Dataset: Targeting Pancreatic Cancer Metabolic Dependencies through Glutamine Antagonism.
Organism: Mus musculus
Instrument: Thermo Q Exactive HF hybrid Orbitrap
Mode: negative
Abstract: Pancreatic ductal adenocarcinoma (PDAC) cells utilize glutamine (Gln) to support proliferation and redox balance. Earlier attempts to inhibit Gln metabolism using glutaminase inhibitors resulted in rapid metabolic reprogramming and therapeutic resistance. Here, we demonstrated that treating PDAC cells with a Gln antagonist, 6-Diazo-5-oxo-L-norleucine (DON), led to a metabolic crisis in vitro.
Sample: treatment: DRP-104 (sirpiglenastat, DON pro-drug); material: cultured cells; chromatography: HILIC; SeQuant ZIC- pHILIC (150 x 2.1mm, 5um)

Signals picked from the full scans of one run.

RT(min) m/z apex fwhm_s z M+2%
12.77 450.100 5.2e4 12 1 -
12.77 175.023 2.7e4 33 - -
12.80 140.071 2.7e4 20 - -
12.82 94.996 1.4e5 39 - -
12.82 77.968 4.3e4 19 - -
12.82 154.061 2.9e4 29 - -
12.84 94.996 1.1e5 5 - -
12.84 399.045 3.0e4 16 - -
12.86 171.040 5.9e4 11 - -
12.88 94.963 9.7e4 7 - -
12.88 185.056 5.2e4 13 - -
12.88 169.097 4.0e4 13 - -
12.88 154.061 3.8e4 25 - -
12.88 121.844 3.4e4 5 - -
12.88 121.822 3.0e4 13 - -
12.90 127.983 4.2e4 17 - -
12.90 172.999 3.7e4 5 - -
12.90 172.917 3.5e4 20 - -
12.90 605.191 3.0e4 20 1 -
12.90 167.056 2.7e4 42 - -
12.92 139.006 1.4e5 17 - -
12.92 174.954 6.4e4 19 - -
12.92 231.026 4.0e4 13 - -
12.92 138.979 3.2e4 16 - -
12.92 155.946 2.8e4 24 - -
12.95 306.988 1.8e5 16 1 -
12.95 173.957 1.2e5 17 1 -
12.95 126.904 8.8e4 22 - -
12.95 384.965 6.3e4 16 - -
12.95 208.934 5.6e4 21 - -
12.97 163.072 7.6e4 24 - -
12.97 169.097 4.4e4 52 - -
12.97 77.968 4.2e4 9 - -
12.97 328.057 3.2e4 34 - -
12.97 155.945 2.7e4 28 - -
12.97 129.012 2.7e4 22 - -
12.99 127.982 5.4e4 12 - -
12.99 172.915 4.6e4 15 - -
12.99 170.020 4.2e4 22 - -
12.99 228.948 3.7e4 16 - -
